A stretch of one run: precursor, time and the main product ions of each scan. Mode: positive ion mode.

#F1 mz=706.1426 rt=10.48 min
81.0297	0.07
87.0436	0.21
117.0898	0.03
157.1199	0.03
175.1310	0.03
203.1261	0.03
215.1461	0.03
233.1789	0.05
258.1632	0.03
276.8417	0.03
287.1837	0.03
365.1330	0.45
366.1404	0.06
429.2794	0.04
481.3130	0.03
583.9100	0.03
661.4397	0.03
690.4658	0.03
703.8237	0.08
704.1578	0.14
704.4907	0.24
706.1443	1.00

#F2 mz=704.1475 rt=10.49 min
81.0286	0.19
87.0421	0.96
117.0882	0.13
145.0883	0.15
175.1326	0.11
200.1201	0.22
215.1411	0.11
247.1582	0.15
277.1660	0.10
325.2083	0.14
345.2229	0.11
365.1325	1.00
366.1422	0.20
597.4050	0.11
679.4610	0.13
700.5052	0.11
701.1119	0.10
701.4183	0.11
701.4722	0.11
701.6047	0.10
704.1486	0.48

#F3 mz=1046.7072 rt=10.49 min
87.0420	0.21
154.9211	0.02
203.1261	0.08
221.0229	0.02
254.7936	0.03
355.2517	0.03
501.3157	0.03
506.3374	0.02
559.5191	0.03
560.5204	0.02
560.8682	0.03
821.8677	0.02
940.6508	0.02
1023.7019	0.06
1024.1947	0.10
1024.7063	0.09
1025.1791	0.03
1042.2386	0.02
1043.2426	0.03
1044.2245	0.26
1044.7228	0.16
1046.7042	1.00

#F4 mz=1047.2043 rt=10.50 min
87.0419	0.10
203.1300	0.04
261.1739	0.02
287.6855	0.03
313.1962	0.02
341.1961	0.02
374.2563	0.02
388.2903	0.02
562.3657	0.02
765.4794	0.02
853.0042	0.02
936.6263	0.02
1023.6818	0.06
1024.1788	0.02
1024.7030	0.03
1042.7324	0.02
1043.2606	0.02
1044.2169	0.17
1044.7163	0.08
1045.1282	0.02
1045.2382	0.16
1047.2039	1.00

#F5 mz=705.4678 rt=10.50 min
81.0300	0.10
87.0418	0.17
101.0991	0.04
117.0890	0.09
186.1225	0.11
200.1242	0.09
203.1289	0.07
215.1439	0.11
229.1440	0.07
244.1660	0.05
257.1624	0.06
258.1686	0.04
273.1906	0.05
286.8533	0.05
341.1951	0.05
365.1337	0.53
366.1390	0.11
487.3232	0.07
686.8090	0.04
700.4888	0.04
703.8167	0.23
705.4670	1.00

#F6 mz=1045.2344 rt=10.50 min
81.0264	0.11
87.0428	0.73
203.1270	0.13
229.1375	0.11
346.9834	0.12
515.8309	0.11
559.5183	0.15
591.3618	0.21
767.4979	0.12
792.5157	0.12
887.0941	0.15
960.1406	0.12
1014.5159	0.16
1023.7098	0.28
1024.1971	0.37
1024.7058	0.38
1025.2006	0.14
1041.7515	0.24
1042.2292	0.20
1042.7532	0.25
1043.2651	0.11
1045.2279	1.00

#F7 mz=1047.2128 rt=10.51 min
87.0435	0.12
117.0901	0.03
145.0872	0.02
229.1425	0.03
255.1556	0.02
647.4092	0.02
661.4368	0.03
870.3862	0.02
965.6874	0.02
990.0612	0.02
994.6660	0.03
1023.7183	0.02
1024.2009	0.05
1024.7079	0.05
1025.2108	0.02
1042.7628	0.04
1044.2289	0.18
1044.7300	0.40
1044.8291	0.03
1045.0439	0.02
1045.2291	0.14
1047.2096	1.00

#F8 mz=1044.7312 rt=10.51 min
87.0421	0.83
117.0925	0.31
145.0893	0.12
157.1235	0.19
171.1020	0.11
264.1744	0.11
319.2139	0.17
531.3353	0.11
533.3453	0.12
592.3992	0.13
649.4173	0.12
706.1417	0.11
777.5261	0.10
827.0197	0.12
881.6045	0.13
933.6797	0.11
1023.7017	0.31
1024.2053	0.35
1024.7098	0.25
1025.2129	0.14
1042.7449	0.11
1044.7290	1.00

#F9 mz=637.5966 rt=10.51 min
101.0696	1.00
101.0937	0.06
102.1243	0.05
168.0550	0.05
177.1367	0.04
184.8913	0.05
186.1263	0.06
282.2769	0.15
283.2760	0.05
299.3026	0.06
311.2713	0.06
312.8727	0.04
337.0757	0.05
337.1060	0.12
383.2566	0.05
537.5356	0.19
538.5522	0.04
569.2737	0.04
634.4310	0.05
634.7634	0.05
635.4583	0.06
635.5667	0.05

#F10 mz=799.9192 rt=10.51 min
87.0446	0.45
99.0784	0.43
117.0893	0.56
389.2516	0.51
409.2654	0.51
438.2928	0.67
447.2923	0.57
448.2968	0.39
467.3129	0.72
467.8111	0.66
496.3287	0.61
496.8313	0.52
505.3354	0.64
525.3541	0.80
554.3729	0.58
563.3958	0.43
583.3920	0.51
612.4086	0.42
679.4598	0.46
737.4985	0.73
795.5533	1.00
796.5507	0.64

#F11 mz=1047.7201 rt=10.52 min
87.0444	0.07
115.0746	0.02
203.1240	0.02
341.1960	0.04
371.2472	0.02
545.3707	0.02
1010.7104	0.02
1023.7110	0.04
1024.2065	0.12
1024.7112	0.04
1025.2314	0.02
1026.2072	0.02
1043.7617	0.02
1044.2290	0.21
1044.7322	0.23
1045.1567	0.02
1045.2260	0.17
1045.3274	0.02
1045.7355	0.09
1045.9437	0.02
1046.1732	0.02
1047.7184	1.00

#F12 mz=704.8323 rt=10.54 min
81.0286	0.09
87.0441	0.28
117.0904	0.28
186.1233	0.14
200.1236	0.09
203.1271	0.13
215.1471	0.15
229.1445	0.21
257.1657	0.07
273.1947	0.07
286.8597	0.06
306.2025	0.06
316.2089	0.09
365.1364	1.00
366.1404	0.16
510.3342	0.06
661.4477	0.07
699.4824	0.07
702.1559	0.07
702.4622	0.11
702.8116	0.08
704.8343	0.48

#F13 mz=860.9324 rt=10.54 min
186.1303	0.12
197.1117	0.10
351.7701	0.07
467.8115	0.07
496.8484	0.10
554.8763	0.11
559.5214	0.14
679.4623	0.07
727.4857	0.08
737.5069	0.09
802.5610	0.13
802.8893	0.39
803.2202	0.66
803.5628	0.53
803.8875	0.08
841.9104	0.07
857.6268	0.12
858.0818	0.08
858.2911	0.13
858.5844	0.19
859.2973	0.19
860.9288	1.00

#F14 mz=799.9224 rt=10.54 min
99.0795	0.47
117.0888	0.52
157.1194	0.46
175.1317	0.47
233.1745	0.51
325.2176	0.53
380.2437	0.54
389.2535	0.49
409.2668	0.72
438.2908	0.58
447.2963	0.47
467.3040	0.97
467.8143	0.61
496.3319	0.78
496.8388	0.62
525.3546	0.67
554.3783	0.72
583.8990	0.61
621.4160	0.64
679.4608	0.71
737.5049	0.87
795.5506	1.00

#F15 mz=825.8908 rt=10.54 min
247.1583	0.05
306.6744	0.06
389.3019	0.05
559.5536	0.06
663.4633	0.06
706.1578	0.10
714.0257	0.06
756.5129	0.11
802.8887	0.34
803.2242	1.00
803.5628	0.66
803.8934	0.20
804.2274	0.14
807.2202	0.07
821.5397	0.15
821.8915	0.59
822.2303	0.34
822.5728	0.19
822.8929	0.21
823.2662	0.08
823.5562	0.13
823.8787	0.06

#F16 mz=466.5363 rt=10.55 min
85.1009	0.02
90.9737	0.06
194.0347	0.03
205.0800	0.02
226.9518	0.02
243.9422	0.02
251.8826	0.03
257.0788	0.02
311.3091	0.02
328.9351	0.05
340.0995	0.03
397.1851	0.02
422.9928	0.02
428.9908	0.02
447.4172	0.03
464.3097	0.03
464.5284	0.03
466.5362	1.00

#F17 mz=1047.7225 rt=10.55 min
87.0432	0.08
87.0824	0.02
101.0938	0.02
316.2091	0.02
337.1027	0.02
357.1947	0.03
603.4055	0.03
650.6089	0.02
803.2447	0.02
803.5941	0.02
909.5897	0.02
1023.6887	0.07
1024.2130	0.08
1044.1160	0.03
1044.2372	0.20
1044.7321	0.28
1045.1625	0.02
1045.2455	0.29
1045.6327	0.03
1045.7524	0.20
1045.8444	0.03
1047.7213	1.00

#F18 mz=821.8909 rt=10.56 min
145.0851	0.11
267.2058	0.11
301.2118	0.11
365.2575	0.12
377.3982	0.13
685.4664	0.12
706.4747	0.16
786.5027	0.19
798.0551	0.17
802.8964	1.00
803.2276	0.67
803.5604	0.89
803.9015	0.23
804.2266	0.37
816.6458	0.13
818.1125	0.12
818.2227	0.22
818.8906	0.15
818.9487	0.28
819.5938	0.13
820.2345	0.71
821.8922	0.82

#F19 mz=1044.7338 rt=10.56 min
81.0352	0.15
87.0435	0.60
175.1335	0.21
215.1517	0.13
313.2009	0.11
447.3421	0.12
502.8197	0.12
547.3647	0.12
920.6887	0.13
931.7549	0.12
970.6666	0.13
990.6630	0.11
1018.2650	0.12
1023.7090	0.41
1024.2051	0.23
1024.7358	0.18
1024.8420	0.12
1041.5551	0.13
1041.7065	0.19
1042.2473	0.36
1042.7655	0.12
1044.7368	1.00

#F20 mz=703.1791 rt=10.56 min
81.0284	0.23
87.0430	0.49
117.0921	0.52
186.1240	0.28
200.1201	0.14
229.1409	0.29
244.1631	0.37
258.1666	0.24
287.1805	0.15
302.2033	0.14
305.8698	0.14
331.2265	0.18
351.2361	0.14
365.1349	1.00
429.2910	0.14
690.4535	0.16
699.4696	0.44
699.9809	0.59
700.4824	0.28
700.9795	0.23
701.4292	0.16
701.4877	0.18

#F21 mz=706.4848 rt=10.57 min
81.0297	0.07
87.0427	0.07
117.0890	0.06
200.1229	0.02
226.9488	0.02
229.1389	0.03
233.1733	0.02
244.1626	0.04
258.1616	0.06
302.2117	0.02
305.8875	0.02
337.1044	0.02
365.1366	0.33
366.1411	0.07
371.2357	0.02
703.8126	0.12
704.1481	0.14
704.4968	0.10
704.6569	0.02
704.8304	0.10
704.9669	0.02
706.4822	1.00

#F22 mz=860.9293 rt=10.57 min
117.0882	0.07
186.1183	0.07
194.1022	0.06
305.8694	0.07
337.0989	0.09
363.9205	0.06
467.3118	0.07
621.4104	0.07
744.5043	0.08
802.8850	0.48
803.0702	0.09
803.2189	0.38
803.5542	0.58
803.8894	0.13
804.2178	0.09
853.5754	0.10
857.5546	0.07
857.9642	0.08
858.9095	0.06
859.0000	0.06
859.2815	0.31
860.9291	1.00

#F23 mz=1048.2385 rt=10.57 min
87.0431	0.07
203.1280	0.04
284.1740	0.03
337.1054	0.03
473.2788	0.03
803.5482	0.04
966.6450	0.03
1000.7106	0.04
1023.7119	0.11
1024.2021	0.05
1024.7064	0.04
1025.2091	0.05
1043.7720	0.04
1044.2239	0.12
1044.7355	0.16
1045.2428	0.26
1045.7451	0.18
1046.2075	0.03
1046.2701	0.07
1046.3464	0.04
1046.7092	0.90
1048.2235	1.00

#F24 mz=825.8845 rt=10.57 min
87.0431	0.11
476.3003	0.08
676.4281	0.07
710.3825	0.07
779.8691	0.11
784.7880	0.07
802.8796	0.57
803.2231	0.99
803.5025	0.14
803.5634	0.91
803.8998	0.37
804.5240	0.07
804.5568	0.07
821.5517	0.22
821.8845	0.56
822.2286	1.00
822.2973	0.11
822.5482	0.43
822.8939	0.25
823.2155	0.12
823.5587	0.23
823.9693	0.08

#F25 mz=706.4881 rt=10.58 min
81.0303	0.04
87.0415	0.03
99.0788	0.03
101.0931	0.02
117.0885	0.06
186.1231	0.07
200.1194	0.02
247.8272	0.02
287.1827	0.02
305.8718	0.03
331.2281	0.03
365.1344	0.38
366.1402	0.07
409.2688	0.03
698.8180	0.03
703.5193	0.03
703.8109	0.08
704.1519	0.08
704.4941	0.09
704.8316	0.10
704.9539	0.02
706.4797	1.00

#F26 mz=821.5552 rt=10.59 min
87.0432	0.08
117.0882	0.10
157.1212	0.08
365.1345	0.06
417.2298	0.10
685.4349	0.08
706.0123	0.07
749.8299	0.06
795.5306	0.08
797.9996	0.08
802.8821	0.60
803.2209	0.49
803.5496	0.40
803.8245	0.06
804.2265	0.10
815.2509	0.06
817.6520	0.09
818.5717	0.28
818.9274	0.13
819.2646	0.11
819.8950	0.18
821.5493	1.00

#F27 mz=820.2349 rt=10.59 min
87.0430	0.16
117.0896	0.27
337.1054	0.14
410.2694	0.14
429.2719	0.19
591.3199	0.14
770.7281	0.19
771.5601	0.16
785.5156	0.20
802.8832	0.65
803.2178	1.00
803.5538	0.57
803.8715	0.14
803.9150	0.15
806.1979	0.22
816.0536	0.88
816.5515	0.79
817.0703	0.32
817.5710	0.18
818.0706	0.15
818.1903	0.16
818.5967	0.24

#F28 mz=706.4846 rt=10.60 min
81.0299	0.04
87.0425	0.03
117.0886	0.04
175.1279	0.06
186.1192	0.04
233.1700	0.04
244.1648	0.06
337.1034	0.05
365.1348	0.42
366.1354	0.09
367.1375	0.03
429.2838	0.02
698.8228	0.03
699.4642	0.03
703.4952	0.03
703.8159	0.07
704.1557	0.05
704.4835	0.10
704.8380	0.13
704.9661	0.03
706.4832	1.00

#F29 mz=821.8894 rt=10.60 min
87.0421	0.08
115.0768	0.12
283.2588	0.07
652.1805	0.07
685.4302	0.09
766.1649	0.07
786.5536	0.07
802.8851	0.72
803.2234	0.58
803.5642	0.31
803.8885	0.26
804.0114	0.07
804.2353	0.13
805.0954	0.07
806.2295	0.10
817.0320	0.12
818.8015	0.07
818.9142	0.10
819.6719	0.07
819.9016	0.21
820.2400	0.27
821.8887	1.00

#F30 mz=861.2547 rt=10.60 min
117.0885	0.09
175.1271	0.05
496.3266	0.07
553.8845	0.04
583.3943	0.04
641.9258	0.06
802.8795	0.25
803.2255	0.32
803.5526	0.26
803.8929	0.12
804.2245	0.11
806.5580	0.05
843.5634	0.05
843.8979	0.05
854.5721	0.06
857.5963	0.04
858.0982	0.05
858.5489	0.05
858.5981	0.05
859.2729	0.12
859.6083	0.34
861.2667	1.00

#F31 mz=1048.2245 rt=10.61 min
87.0429	0.13
341.1951	0.05
380.7145	0.04
387.2305	0.07
621.4255	0.05
642.1209	0.04
671.9608	0.04
802.9193	0.04
803.2195	0.04
886.5906	0.04
960.6600	0.05
961.1594	0.04
1024.2189	0.07
1044.2247	0.09
1044.7253	0.18
1045.2162	0.17
1045.7355	0.14
1045.7949	0.04
1046.2538	0.13
1046.3933	0.04
1046.6995	0.87
1048.2305	1.00

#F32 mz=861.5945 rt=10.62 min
87.0425	0.08
99.0783	0.08
117.0910	0.10
496.3295	0.06
525.3455	0.07
679.4556	0.07
737.4924	0.10
795.5505	0.11
802.8828	0.39
803.2112	0.27
803.5584	0.38
803.8949	0.16
804.2218	0.10
804.5539	0.13
853.5893	0.12
856.7288	0.08
858.6239	0.10
858.9062	0.07
859.2762	0.18
859.6142	0.30
859.9363	0.31
861.6025	1.00

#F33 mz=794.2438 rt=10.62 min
99.0788	0.74
115.0745	0.61
117.0892	0.88
157.1227	0.38
175.1310	0.89
186.1249	0.44
215.1427	0.41
248.1648	0.38
267.1768	0.87
325.2232	0.46
331.2194	0.46
389.2489	0.73
438.2851	0.51
438.7882	0.42
467.3068	1.00
467.8127	0.65
496.3287	0.71
525.3466	0.80
583.3926	0.54
679.4496	0.48
737.4986	0.45
791.5225	0.41

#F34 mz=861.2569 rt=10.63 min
99.0801	0.04
101.0946	0.03
175.1322	0.03
363.9109	0.03
364.2411	0.03
554.3760	0.03
612.4104	0.03
719.4896	0.05
802.8960	0.11
803.2236	0.22
803.5532	0.21
803.8842	0.12
804.2125	0.04
853.5719	0.03
853.9427	0.04
857.6530	0.04
858.0636	0.03
858.2912	0.05
858.5850	0.06
859.2843	0.15
859.6105	0.26
861.2612	1.00

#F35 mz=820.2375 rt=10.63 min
87.0426	0.59
101.0743	0.19
229.1480	0.17
273.6985	0.17
337.1205	0.21
371.2343	0.26
685.4276	0.17
695.4583	0.20
743.0032	0.18
801.5427	0.18
802.8863	0.75
803.2151	0.61
803.2656	0.18
803.5558	0.42
816.0649	0.41
816.5673	0.79
816.6346	0.20
817.5497	0.20
817.5921	0.18
818.2288	0.59
818.5923	0.35
820.2308	1.00

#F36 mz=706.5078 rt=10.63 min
81.0294	0.09
87.0436	0.12
101.0950	0.10
115.0744	0.09
117.0901	0.16
163.8368	0.08
175.1274	0.15
186.1228	0.12
215.1440	0.25
247.8379	0.13
267.1763	0.18
302.2082	0.14
305.8793	0.09
337.0959	0.11
365.1361	1.00
366.1373	0.33
699.1724	0.10
703.8258	0.17
704.1342	0.09
704.4836	0.36
704.8090	0.12
704.9869	0.14

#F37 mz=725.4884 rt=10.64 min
81.0315	0.04
87.0434	0.14
117.0876	0.04
229.1438	0.06
337.1020	0.05
657.3988	0.03
663.4410	0.04
664.4791	0.04
685.4374	1.00
685.6800	0.04
686.4421	0.41
687.4385	0.07
687.4626	0.09
704.4744	0.04
706.1595	0.05
706.4645	0.05
706.8120	0.06
722.5030	0.05
723.1761	0.06
723.5119	0.08
723.8310	0.08
725.4959	0.36

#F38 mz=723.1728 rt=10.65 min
87.0434	0.11
101.0678	0.04
157.1310	0.05
197.1215	0.05
200.1200	0.05
206.1331	0.04
305.8756	0.05
337.1046	0.07
369.9171	0.04
371.2402	0.05
587.5579	0.04
608.3997	0.06
635.5842	0.04
657.3691	0.04
685.4350	1.00
686.4384	0.27
703.4460	0.05
719.4827	0.06
720.4725	0.08
721.2600	0.04
721.5115	0.26
723.1765	0.06

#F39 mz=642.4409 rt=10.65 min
90.9754	0.10
121.0110	0.08
183.8177	0.09
186.1215	0.08
234.1774	0.08
283.2618	0.12
302.1955	0.09
311.2955	0.07
337.1042	0.09
338.1233	0.07
345.1984	0.12
475.2900	0.08
554.4379	0.07
560.8083	0.08
603.4216	0.08
611.9114	0.07
639.9549	0.12
640.3248	0.07
640.4183	1.00
640.6976	0.12
640.9144	0.41
642.4448	0.31

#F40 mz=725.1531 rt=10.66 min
87.0415	0.11
117.0926	0.05
200.1203	0.06
203.1253	0.05
551.3371	0.05
663.4577	0.07
675.4418	0.04
685.3275	0.06
685.3784	0.06
685.4380	1.00
686.4412	0.42
687.4514	0.07
706.4929	0.07
706.8262	0.06
721.8457	0.05
722.5122	0.09
723.0045	0.06
723.1340	0.08
723.1737	0.09
723.5023	0.19
723.6071	0.06
725.1557	0.58

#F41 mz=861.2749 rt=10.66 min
81.0294	0.04
87.0422	0.03
99.0807	0.04
409.2758	0.03
438.2870	0.05
468.3280	0.05
496.3438	0.03
583.3941	0.05
738.5037	0.05
796.5334	0.03
802.8862	0.15
803.2200	0.13
803.5584	0.18
803.7606	0.03
803.8898	0.12
821.5544	0.03
853.5789	0.04
857.9518	0.05
859.2753	0.10
859.6136	0.09
859.7198	0.03
861.2679	1.00

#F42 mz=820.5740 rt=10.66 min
87.0420	0.25
99.0801	0.14
142.9443	0.13
175.1327	0.22
200.1207	0.18
393.2234	0.13
414.2053	0.12
503.3259	0.14
505.3403	0.11
544.9707	0.11
576.3940	0.14
685.4348	0.22
787.0048	0.15
802.8910	0.85
803.2239	1.00
803.5612	0.76
803.8865	0.28
816.5682	0.26
817.0674	0.31
817.5755	0.26
818.0727	0.26
820.5657	0.53

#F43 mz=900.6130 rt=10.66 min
117.0897	0.36
255.1546	0.60
337.1123	0.47
341.1931	0.34
383.2634	0.32
507.1496	0.36
545.3692	0.55
554.3845	0.31
559.5170	0.66
587.5507	0.32
728.4991	0.41
737.4628	0.45
757.5308	0.32
879.6089	0.35
880.2584	0.34
896.6418	0.31
897.9849	0.38
898.3083	1.00
898.6555	0.68
898.8762	0.32
898.9755	0.71
899.1026	0.68

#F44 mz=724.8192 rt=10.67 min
81.0306	0.04
87.0421	0.14
101.0698	0.05
157.1208	0.06
200.1230	0.08
203.1304	0.04
287.1864	0.06
287.6910	0.04
315.1948	0.04
331.2206	0.04
337.0999	0.04
505.3439	0.04
685.4385	1.00
686.4424	0.42
703.4460	0.05
706.1411	0.08
721.4740	0.09
721.5294	0.10
722.1765	0.04
722.5173	0.20
723.1714	0.28
724.8216	0.62

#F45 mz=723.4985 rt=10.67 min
87.0422	0.33
117.0909	0.09
175.1317	0.06
186.1260	0.09
233.1749	0.06
337.1121	0.06
371.2429	0.06
495.2632	0.06
551.3314	0.06
583.9188	0.06
587.5478	0.07
663.4606	0.06
685.4376	1.00
686.4400	0.52
704.4618	0.06
719.9876	0.06
720.4988	0.08
721.1822	0.09
721.5078	0.15
721.5703	0.08
721.8487	0.07
723.4994	0.18

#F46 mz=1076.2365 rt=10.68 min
81.0292	0.06
87.0419	0.15
117.0923	0.08
803.3533	0.06
821.5181	0.12
845.2706	0.06
869.6038	0.09
1004.6499	0.07
1030.6954	0.06
1040.5005	0.07
1046.1111	0.07
1047.7142	0.07
1047.7750	0.06
1053.2157	0.19
1055.0227	0.08
1068.3838	0.06
1073.1711	0.11
1073.2496	0.13
1073.6165	0.08
1073.7454	0.37
1074.2339	0.08
1076.2264	1.00

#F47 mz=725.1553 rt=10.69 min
81.0292	0.07
87.0423	0.14
117.0904	0.10
145.0891	0.04
200.1217	0.04
203.1272	0.04
229.1407	0.09
258.1613	0.08
587.5626	0.04
685.4383	1.00
686.4410	0.45
687.4438	0.09
705.8105	0.04
706.4893	0.04
709.4814	0.04
721.4693	0.05
722.5103	0.05
723.1675	0.19
723.5032	0.21
723.5886	0.06
725.1525	0.94

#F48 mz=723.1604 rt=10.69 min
81.0315	0.11
87.0426	0.46
101.0935	0.08
117.0906	0.12
341.2006	0.12
365.2310	0.07
371.2397	0.09
457.2814	0.07
495.3257	0.08
561.3141	0.07
685.4360	1.00
686.4410	0.39
719.4937	0.09
720.0223	0.07
720.1419	0.07
720.4525	0.13
720.8303	0.07
720.9977	0.07
721.4897	0.20
721.5247	0.14
721.5792	0.16
723.1616	0.23

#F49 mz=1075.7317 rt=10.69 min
87.0439	0.21
117.0884	0.05
200.1234	0.07
204.1241	0.04
357.2014	0.05
417.2549	0.05
534.9890	0.04
784.2139	0.04
802.8955	0.05
803.5632	0.12
894.9290	0.05
910.5689	0.05
920.6468	0.04
1037.0275	0.04
1047.7435	0.04
1053.2279	0.04
1053.7266	0.06
1071.9136	0.04
1072.9960	0.04
1073.2546	0.30
1073.7517	0.27
1075.7247	1.00

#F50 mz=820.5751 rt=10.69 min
87.0433	0.57
200.1222	0.24
258.1620	0.14
395.2611	0.17
503.3210	0.16
737.4992	0.17
765.5085	0.15
786.0235	0.17
786.5483	0.15
791.5506	0.15
800.5620	0.17
802.7634	0.15
802.8871	0.66
803.2228	1.00
803.5635	0.53
806.2317	0.15
807.2342	0.19
816.5783	0.47
817.5817	0.46
817.9053	0.33
818.5916	0.48
820.5766	0.95

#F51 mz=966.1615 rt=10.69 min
87.0442	0.10
157.1221	0.07
203.1269	0.06
273.2145	0.07
304.9473	0.07
337.1064	0.07
446.2314	0.06
594.9050	0.06
702.3591	0.05
795.0385	0.06
802.9047	0.10
803.5426	0.07
909.6400	0.06
931.6443	0.06
961.6755	0.09
962.1476	0.06
962.9617	0.08
963.1991	0.17
963.6744	0.19
964.1177	0.06
964.1818	0.08
966.1608	1.00

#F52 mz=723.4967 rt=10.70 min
81.0296	0.09
87.0433	0.20
101.0965	0.04
117.0919	0.05
175.1411	0.05
200.1226	0.09
203.1266	0.09
229.1493	0.05
244.1761	0.05
248.1642	0.04
258.1607	0.05
319.2055	0.05
399.2401	0.04
685.4367	1.00
686.4394	0.24
720.0026	0.04
720.4805	0.08
721.1413	0.05
721.4749	0.08
721.5140	0.18
721.5931	0.05
723.4999	0.26

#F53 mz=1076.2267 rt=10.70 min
81.0297	0.06
87.0445	0.09
97.0677	0.04
357.1876	0.05
457.8179	0.04
575.9249	0.04
803.2414	0.04
821.5394	0.04
885.8575	0.04
942.9575	0.04
1038.7229	0.05
1039.7104	0.04
1048.2124	0.04
1052.7401	0.05
1053.2202	0.04
1053.7335	0.06
1071.7810	0.04
1072.3182	0.04
1073.2557	0.10
1073.7477	0.15
1074.2531	0.22
1076.2332	1.00

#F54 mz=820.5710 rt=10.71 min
87.0443	0.37
101.0679	0.14
446.8896	0.13
482.3257	0.15
563.3759	0.13
675.9420	0.16
712.5031	0.13
750.1504	0.14
786.5350	0.19
801.0464	0.14
802.8923	1.00
803.2252	0.61
803.5504	0.28
803.8969	0.20
816.5609	0.24
816.5836	0.24
817.0703	0.30
817.5597	0.35
818.2432	0.17
818.5933	0.26
818.9057	0.23
820.5668	0.55

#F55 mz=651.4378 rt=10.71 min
336.9718	0.04
337.1043	1.00
338.1094	0.16
339.1087	0.04
422.3244	0.04
647.4263	0.04
648.4417	0.16
648.7713	0.04
649.1066	0.04
649.4276	0.08
651.4423	0.13

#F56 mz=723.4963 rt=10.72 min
87.0426	0.24
203.1245	0.05
215.1448	0.06
267.1836	0.05
296.1889	0.10
305.8719	0.05
663.4550	0.07
685.4343	1.00
686.4321	0.14
687.4324	0.05
704.4788	0.05
709.4709	0.07
719.9964	0.07
720.0696	0.05
720.5013	0.09
721.5089	0.17
721.8459	0.08
723.4952	0.47

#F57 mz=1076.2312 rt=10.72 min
81.0324	0.03
87.0423	0.07
159.1249	0.03
203.1265	0.04
255.1650	0.03
533.3193	0.03
566.3646	0.03
803.8647	0.03
997.1848	0.03
1024.2072	0.03
1052.7256	0.05
1053.2516	0.04
1053.7164	0.05
1056.6951	0.03
1071.4838	0.04
1072.2802	0.03
1073.2529	0.14
1073.7560	0.23
1074.1294	0.03
1074.2570	0.23
1074.4045	0.04
1076.2245	1.00

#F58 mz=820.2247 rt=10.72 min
87.0420	0.78
117.0886	0.19
258.1628	0.23
353.8938	0.31
475.2868	0.21
495.3266	0.23
559.5118	0.22
596.8947	0.23
655.4340	0.22
770.7231	0.25
802.8870	0.34
803.2316	0.60
803.5606	0.44
806.1974	0.25
816.0553	1.00
816.5605	0.75
817.0716	0.29
817.2440	0.39
817.4185	0.23
817.5564	0.23
818.2695	0.21
818.5844	0.52

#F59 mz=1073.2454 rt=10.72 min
81.0279	0.13
87.0437	0.38
193.0453	0.13
200.1191	0.18
214.1216	0.12
256.1734	0.16
337.1028	0.14
341.0521	0.17
415.2501	0.16
476.2850	0.13
803.8727	0.14
835.5876	0.17
900.3174	0.18
900.6504	0.13
919.2790	0.13
921.6531	0.14
922.3710	0.14
1023.6901	0.15
1053.7289	0.16
1069.2238	0.21
1071.4316	0.15
1073.2462	1.00

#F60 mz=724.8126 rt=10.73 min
81.0283	0.06
87.0432	0.28
99.0761	0.04
117.0936	0.04
200.1224	0.08
203.1288	0.05
215.1402	0.04
216.1602	0.04
229.1384	0.06
233.1733	0.05
255.1553	0.04
257.1566	0.04
273.1996	0.04
337.1058	0.04
417.2652	0.04
685.4343	0.85
686.4327	0.38
706.1454	0.05
721.5103	0.16
722.5063	0.09
723.1641	0.28
724.8105	1.00

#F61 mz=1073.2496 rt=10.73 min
81.0303	0.17
87.0421	1.00
117.0855	0.39
187.0984	0.17
200.1222	0.19
255.1603	0.23
417.2372	0.20
473.2744	0.16
489.3033	0.16
536.1754	0.21
641.9094	0.18
747.5101	0.24
802.8526	0.18
861.2784	0.18
896.6138	0.16
1052.7103	0.38
1053.2261	0.46
1054.0781	0.17
1054.2273	0.17
1063.7563	0.20
1071.5337	0.16
1073.2423	0.94

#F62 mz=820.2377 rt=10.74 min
87.0426	0.75
101.0928	0.24
115.0744	0.25
229.1405	0.32
243.9506	0.23
258.1631	0.25
273.2101	0.25
545.8741	0.25
685.4270	0.26
787.5270	0.25
802.8920	0.68
803.2150	0.60
803.5516	0.42
803.5997	0.28
812.2011	0.26
816.0654	0.69
816.5680	0.97
817.0574	0.43
817.6016	0.37
818.2310	0.55
818.5761	0.43
820.2383	1.00

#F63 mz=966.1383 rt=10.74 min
140.9709	0.26
175.1338	0.27
377.2307	0.23
380.7544	0.30
475.2884	0.23
636.9545	0.27
686.4468	0.34
717.5071	0.31
727.9913	0.37
757.4490	0.24
797.5441	0.27
803.5844	0.25
880.8786	0.27
908.9320	0.24
920.3218	0.27
931.1357	0.26
943.1480	0.26
961.6641	0.42
962.6541	0.30
963.1789	0.72
963.6697	0.48
964.1924	1.00

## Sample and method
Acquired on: maXis
Study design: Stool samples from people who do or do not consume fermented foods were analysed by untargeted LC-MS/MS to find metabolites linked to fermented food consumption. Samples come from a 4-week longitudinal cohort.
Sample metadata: run type: blank
Project: Danone fermentation study
